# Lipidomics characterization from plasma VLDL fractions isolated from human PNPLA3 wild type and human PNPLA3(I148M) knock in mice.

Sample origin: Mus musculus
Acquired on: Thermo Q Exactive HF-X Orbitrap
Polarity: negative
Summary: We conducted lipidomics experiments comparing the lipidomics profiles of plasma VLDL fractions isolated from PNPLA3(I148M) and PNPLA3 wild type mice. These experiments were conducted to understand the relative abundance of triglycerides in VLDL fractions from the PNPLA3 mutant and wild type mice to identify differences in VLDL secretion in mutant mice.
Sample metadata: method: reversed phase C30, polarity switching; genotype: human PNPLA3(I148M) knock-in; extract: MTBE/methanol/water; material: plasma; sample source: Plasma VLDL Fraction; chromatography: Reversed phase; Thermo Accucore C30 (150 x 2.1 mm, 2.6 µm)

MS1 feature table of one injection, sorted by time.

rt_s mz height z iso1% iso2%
742 471.1464 1.9e5 - - -
742 356.1445 1.9e5 - - -
742 781.6333 1.9e5 - - -
742 769.5725 1.9e5 - - -
742 504.8757 1.8e5 - - -
742 429.1356 1.7e5 - - -
742 383.1189 1.6e5 - - -
742 356.1194 1.5e5 - - -
742 473.2833 1.4e5 - - -
742 384.1144 1.4e5 - - -
742 236.1055 1.2e5 - - -
742 398.1299 1.2e5 - - -
742 425.1413 1.0e5 - - -
742 342.1031 8.8e4 - - -
742 811.5837 8.7e4 - - -
742 248.7294 8.6e4 - - -
742 715.6135 7.8e4 - - -
742 587.8414 7.2e4 - - -
742 426.1246 7.0e4 - - -
743 427.1565 3.2e5 - - -
743 457.1674 3.2e5 - - -
743 386.1300 3.0e5 - - -
743 400.1086 2.7e5 - - -
743 272.0506 2.6e5 - - -
743 522.9100 2.2e5 - - -
743 574.8195 2.0e5 - - -
743 238.0081 2.0e5 - - -
743 871.5363 1.9e5 1 61 -
743 735.5838 1.8e5 1 54 28
743 264.9343 1.8e5 - - -
743 762.6025 1.6e5 - - -
743 385.1347 1.6e5 - - -
743 317.0969 1.6e5 - - -
743 316.9483 1.4e5 - - -
743 328.9042 1.4e5 - - -
743 375.1523 1.4e5 - - -
743 355.1242 1.3e5 - - -
743 278.1109 1.3e5 - - -
743 812.6287 1.3e5 - - -
743 412.1088 1.2e5 - - -
743 314.1087 1.2e5 - - -
743 292.0904 1.2e5 - - -
743 918.6099 1.2e5 - - -
743 699.6190 1.2e5 1 44 -
743 441.1362 1.1e5 - - -
743 415.1571 1.1e5 - - -
743 253.0890 1.1e5 - - -
743 538.8377 1.0e5 - - -
743 328.0768 9.9e4 - - -
743 381.1511 9.7e4 - - -
743 400.8846 9.6e4 - - -
743 313.1134 9.5e4 - - -
743 795.5895 9.0e4 - - -
743 441.1721 8.9e4 - - -
743 356.0700 8.5e4 - - -
743 301.0404 8.1e4 - - -
743 387.1143 8.0e4 - - -
744 808.5359 3.2e5 1 37 -
744 428.1018 2.2e5 - - -
744 204.9701 2.1e5 - - -
744 342.0536 1.8e5 - - -
744 850.6245 1.6e5 1 52 -
744 453.1361 1.5e5 - - -
744 301.0768 1.5e5 - - -
744 257.9394 1.3e5 - - -
744 876.5268 1.2e5 - - -
744 469.1307 1.0e5 - - -
744 236.9295 7.5e4 - - -
744 582.8445 7.5e4 - - -
744 301.5260 7.4e4 - - -
745 311.0979 1.4e5 - - -
745 401.1416 1.0e5 - - -
745 384.9486 1.0e5 - - -
745 401.1288 9.9e4 - - -
745 344.1189 9.8e4 - - -
745 248.8893 8.9e4 - - -
746 413.0911 3.1e5 - - -
746 506.8719 2.5e5 - - -
746 584.8411 2.5e5 - - -
746 494.8530 2.3e5 - - -
746 458.9558 2.0e5 - - -
746 384.0836 1.4e5 - - -
746 427.1064 1.4e5 - - -
746 600.8542 1.4e5 - - -
746 399.1500 1.3e5 - - -
746 378.9189 1.1e5 - - -
746 430.0696 1.1e5 - - -
746 524.8200 1.1e5 - - -
746 446.9064 1.0e5 - - -
746 468.9162 9.9e4 - - -
746 510.8912 8.3e4 - - -
746 403.0930 8.3e4 - - -
747 466.9448 2.8e5 - - -
747 492.8561 2.8e5 - - -
747 526.8171 1.7e5 - - -
747 519.9194 1.7e5 - - -
747 505.9038 1.6e5 - - -
747 590.8327 1.4e5 - - -
747 488.9487 8.7e4 - - -
747 358.0854 7.8e4 - - -
